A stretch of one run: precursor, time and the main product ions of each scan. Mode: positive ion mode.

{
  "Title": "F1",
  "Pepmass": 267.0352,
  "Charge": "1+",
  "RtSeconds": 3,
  "msms": [[59.0318, 27], [61.0111, 24], [73.0474, 999], [75.0266, 26], [91.0578, 800], [93.0373, 15], [114.0735, 39], [192.9818, 12], [209.0126, 14], [210.9905, 32], [211.0272, 62], [221.2313, 21], [223.0273, 18], [225.0428, 56], [227.0222, 105], [229.0013, 324], [244.7938, 10], [247.0124, 54], [248.9883, 49], [249.9971, 11], [250.9729, 19], [251.0046, 70], [252.0156, 10], [252.9830, 231], [265.0196, 259], [265.0507, 14], [267.0352, 208]]
}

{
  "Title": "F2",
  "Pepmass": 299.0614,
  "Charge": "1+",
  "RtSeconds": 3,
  "msms": [[73.0473, 173], [75.8852, 121], [91.0578, 173], [268.9964, 253], [281.0491, 162], [285.0287, 943], [299.0641, 999]]
}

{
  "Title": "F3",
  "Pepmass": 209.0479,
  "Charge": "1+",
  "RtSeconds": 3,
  "msms": [[105.8754, 314], [107.0857, 354], [111.1009, 386], [121.0645, 436], [124.8771, 317], [209.0482, 999]]
}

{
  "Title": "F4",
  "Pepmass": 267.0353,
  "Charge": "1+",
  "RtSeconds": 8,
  "msms": [[59.0318, 17], [61.0110, 34], [73.0474, 999], [75.0267, 27], [77.0423, 14], [91.0578, 913], [93.0368, 16], [97.9762, 15], [114.0734, 28], [192.9821, 25], [210.9914, 28], [211.0279, 65], [211.0502, 12], [223.0263, 15], [225.0428, 61], [227.0223, 95], [229.0015, 400], [240.9476, 17], [247.0117, 52], [248.9895, 44], [250.9670, 33], [251.0034, 76], [251.9762, 16], [252.9831, 280], [254.9622, 17], [265.0198, 236], [267.0349, 244]]
}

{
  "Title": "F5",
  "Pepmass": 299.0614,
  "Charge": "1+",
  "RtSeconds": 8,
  "msms": [[73.0475, 166], [76.9162, 153], [91.0580, 200], [178.8426, 135], [221.2301, 298], [221.2508, 176], [225.0441, 161], [268.9985, 271], [285.0289, 999], [299.0623, 696]]
}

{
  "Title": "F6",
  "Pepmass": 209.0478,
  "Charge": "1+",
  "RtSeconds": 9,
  "msms": [[64.3722, 238], [76.3874, 203], [209.0477, 999]]
}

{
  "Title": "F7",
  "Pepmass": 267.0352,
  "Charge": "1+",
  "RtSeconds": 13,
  "msms": [[59.0318, 19], [61.0110, 17], [73.0474, 999], [75.0267, 18], [79.9718, 13], [91.0578, 879], [93.0370, 16], [114.0735, 43], [192.9817, 20], [210.9911, 25], [211.0271, 58], [220.0902, 32], [223.0274, 13], [225.0420, 56], [227.0226, 105], [229.0014, 366], [229.0269, 22], [247.0121, 57], [248.9870, 51], [250.9705, 29], [251.0038, 90], [252.9830, 264], [253.9567, 17], [264.7588, 12], [265.0197, 232], [267.0349, 260]]
}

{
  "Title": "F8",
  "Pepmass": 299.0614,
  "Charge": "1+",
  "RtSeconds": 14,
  "msms": [[73.0473, 181], [91.0577, 297], [192.1746, 138], [217.7980, 171], [220.7693, 141], [220.7898, 264], [268.9970, 353], [285.0284, 999], [299.0614, 907]]
}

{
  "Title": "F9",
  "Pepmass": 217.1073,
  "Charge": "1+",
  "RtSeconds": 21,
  "msms": [[55.0549, 114], [59.0497, 12], [67.0548, 14], [69.0705, 27], [73.0290, 16], [80.9484, 16], [81.0702, 13], [83.0496, 218], [83.0862, 31], [85.0653, 49], [87.0445, 39], [89.0238, 29], [89.0602, 154], [99.0446, 11], [101.0600, 195], [111.0443, 723], [111.0797, 11], [113.0603, 27], [127.0756, 73], [129.0547, 142], [137.0596, 14], [143.0699, 18], [145.0758, 12], [155.0702, 999], [157.0760, 185], [157.1000, 11], [173.0809, 739], [199.0962, 67], [217.1060, 753]]
}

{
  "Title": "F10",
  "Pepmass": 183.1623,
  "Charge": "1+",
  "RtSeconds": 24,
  "msms": [[57.0705, 73], [74.0970, 999], [81.0713, 13], [84.9385, 18], [95.0860, 27], [99.0445, 48], [102.9485, 39], [105.0342, 19], [113.9640, 36], [116.9667, 32], [123.0807, 18], [125.0598, 15], [131.9746, 18], [132.9583, 15], [155.9746, 108], [158.9766, 122], [159.9781, 29], [164.9285, 17], [177.9564, 70]]
}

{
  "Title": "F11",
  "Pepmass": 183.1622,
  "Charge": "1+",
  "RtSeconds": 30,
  "msms": [[57.0706, 76], [72.9374, 19], [74.0970, 999], [84.9385, 19], [95.9211, 14], [99.0443, 36], [102.9483, 38], [105.0337, 18], [113.9637, 27], [116.9661, 46], [123.0800, 21], [132.9585, 28], [137.9635, 21], [155.9751, 135], [158.9765, 127], [159.9775, 31], [165.0908, 26], [177.9559, 56]]
}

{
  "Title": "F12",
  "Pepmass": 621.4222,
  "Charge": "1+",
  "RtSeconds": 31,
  "msms": [[61.9876, 32], [74.0970, 999], [147.1855, 92], [183.1624, 477], [185.1592, 140], [218.2308, 164], [303.3379, 34]]
}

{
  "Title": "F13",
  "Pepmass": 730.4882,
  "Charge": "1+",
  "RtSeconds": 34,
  "msms": [[59.9543, 38], [74.0970, 999], [142.9380, 38], [147.1858, 109], [183.1623, 929], [185.1592, 143], [401.2937, 47], [403.2756, 38], [507.3587, 39]]
}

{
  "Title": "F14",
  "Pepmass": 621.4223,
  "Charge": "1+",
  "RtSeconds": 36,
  "msms": [[74.0970, 999], [147.1854, 65], [183.1625, 582], [185.1598, 162], [185.1847, 46], [218.2263, 122], [282.8522, 50], [348.9378, 49], [460.4248, 62], [473.1770, 54]]
}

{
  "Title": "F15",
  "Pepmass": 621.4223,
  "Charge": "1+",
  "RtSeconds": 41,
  "msms": [[74.0971, 999], [77.9946, 66], [147.1859, 123], [158.0641, 54], [183.1624, 593], [185.1591, 155], [218.0710, 271], [303.3353, 106], [520.1090, 59]]
}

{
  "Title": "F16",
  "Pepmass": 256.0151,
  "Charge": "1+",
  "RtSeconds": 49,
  "msms": [[176.9333, 72], [189.0093, 49], [194.9442, 129], [205.0047, 110], [214.9886, 108], [218.9836, 86], [222.9370, 43], [223.8454, 47], [232.9234, 62], [232.9991, 999], [250.9348, 45], [256.0156, 53]]
}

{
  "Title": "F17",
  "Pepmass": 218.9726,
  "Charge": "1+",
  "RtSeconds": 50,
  "msms": [[82.9454, 193], [90.9771, 999], [95.0494, 16], [104.9925, 80], [141.0007, 25], [203.1433, 75]]
}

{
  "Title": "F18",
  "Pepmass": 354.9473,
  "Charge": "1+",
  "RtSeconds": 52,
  "msms": [[73.0474, 364], [82.9454, 118], [90.9771, 999], [91.0579, 607], [104.9928, 133], [105.9198, 23], [114.0735, 36], [158.9639, 40], [218.9724, 221], [223.2504, 38], [268.9791, 73], [285.0095, 441]]
}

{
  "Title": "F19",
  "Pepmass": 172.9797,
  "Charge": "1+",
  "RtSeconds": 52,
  "msms": [[63.9623, 23], [72.9377, 136], [83.0492, 34], [90.9482, 221], [90.9771, 821], [104.9926, 999], [108.9583, 55], [111.0436, 50], [113.9640, 34], [131.9616, 26], [131.9737, 42], [145.0761, 271], [146.0592, 58], [149.9610, 171], [155.0694, 36], [167.9714, 138]]
}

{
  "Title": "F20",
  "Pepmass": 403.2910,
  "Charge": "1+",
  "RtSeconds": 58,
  "msms": [[74.0970, 999], [223.8438, 106], [268.1169, 59], [303.3225, 76]]
}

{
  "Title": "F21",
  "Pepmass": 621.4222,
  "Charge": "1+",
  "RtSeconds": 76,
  "msms": [[50.0149, 52], [74.0970, 999], [100.1301, 53], [121.0439, 58], [147.1853, 75], [183.1619, 577], [185.1596, 164], [546.7449, 57]]
}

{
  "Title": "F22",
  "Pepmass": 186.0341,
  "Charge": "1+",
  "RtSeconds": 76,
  "msms": [[74.0968, 35], [75.1005, 37], [121.0078, 135], [139.0183, 94], [144.0014, 46], [163.0180, 707], [181.0285, 999], [186.0347, 71]]
}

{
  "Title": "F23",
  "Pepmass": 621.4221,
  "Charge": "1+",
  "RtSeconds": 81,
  "msms": [[74.0970, 999], [76.0060, 54], [87.9127, 52], [136.8729, 50], [147.1862, 66], [177.9012, 57], [181.1812, 54], [183.1624, 652], [185.1595, 151], [218.0663, 149], [218.0911, 91], [303.3375, 86], [376.0250, 56]]
}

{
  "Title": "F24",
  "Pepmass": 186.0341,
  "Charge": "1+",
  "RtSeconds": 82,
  "msms": [[52.0643, 25], [57.0705, 46], [58.9069, 27], [74.0968, 45], [75.1006, 27], [121.0077, 157], [129.9783, 30], [130.1226, 31], [139.0178, 92], [163.0182, 860], [181.0287, 999], [186.0341, 67]]
}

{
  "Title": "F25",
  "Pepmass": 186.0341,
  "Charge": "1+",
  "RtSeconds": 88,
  "msms": [[57.0706, 43], [74.0973, 23], [121.0079, 132], [130.1232, 34], [136.8659, 24], [139.0180, 102], [145.0078, 24], [163.0181, 674], [181.0287, 999], [186.0339, 63]]
}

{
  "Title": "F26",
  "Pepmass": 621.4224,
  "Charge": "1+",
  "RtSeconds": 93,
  "msms": [[74.0970, 999], [89.9236, 49], [147.1852, 150], [183.1623, 622], [185.1596, 159], [289.8322, 46], [303.3324, 102], [540.2578, 50]]
}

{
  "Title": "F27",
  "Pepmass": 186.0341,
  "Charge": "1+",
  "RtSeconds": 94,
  "msms": [[57.0707, 27], [74.0970, 23], [75.1006, 38], [105.0455, 26], [119.0282, 32], [121.0079, 97], [130.1223, 32], [139.0181, 101], [163.0181, 792], [181.0286, 999], [186.0346, 71]]
}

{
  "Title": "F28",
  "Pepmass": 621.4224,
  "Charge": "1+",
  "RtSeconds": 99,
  "msms": [[74.0970, 999], [147.1852, 118], [183.1626, 441], [185.1595, 135], [216.1511, 43], [218.0733, 140], [303.3121, 57], [350.1121, 40]]
}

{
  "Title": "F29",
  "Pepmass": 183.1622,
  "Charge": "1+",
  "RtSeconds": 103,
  "msms": [[55.0290, 12], [56.9400, 12], [57.0705, 72], [72.9378, 27], [74.0970, 999], [84.9380, 15], [95.0853, 16], [96.9381, 25], [99.0443, 36], [102.9485, 57], [103.9078, 13], [113.9639, 82], [114.9484, 15], [116.9664, 45], [118.9434, 17], [123.0811, 13], [125.0589, 19], [131.9741, 35], [132.9583, 38], [137.9646, 17], [140.9681, 14], [155.9746, 170], [158.9768, 128], [159.9781, 20], [177.9562, 79]]
}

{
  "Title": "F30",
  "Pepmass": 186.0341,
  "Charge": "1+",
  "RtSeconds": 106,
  "msms": [[57.0704, 39], [74.0974, 25], [95.8747, 22], [98.0138, 21], [121.0077, 88], [139.0178, 107], [148.8932, 24], [163.0181, 762], [181.0287, 999], [186.0340, 56]]
}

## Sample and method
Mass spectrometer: Q Exactive HF
This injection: run type: blank
Dataset: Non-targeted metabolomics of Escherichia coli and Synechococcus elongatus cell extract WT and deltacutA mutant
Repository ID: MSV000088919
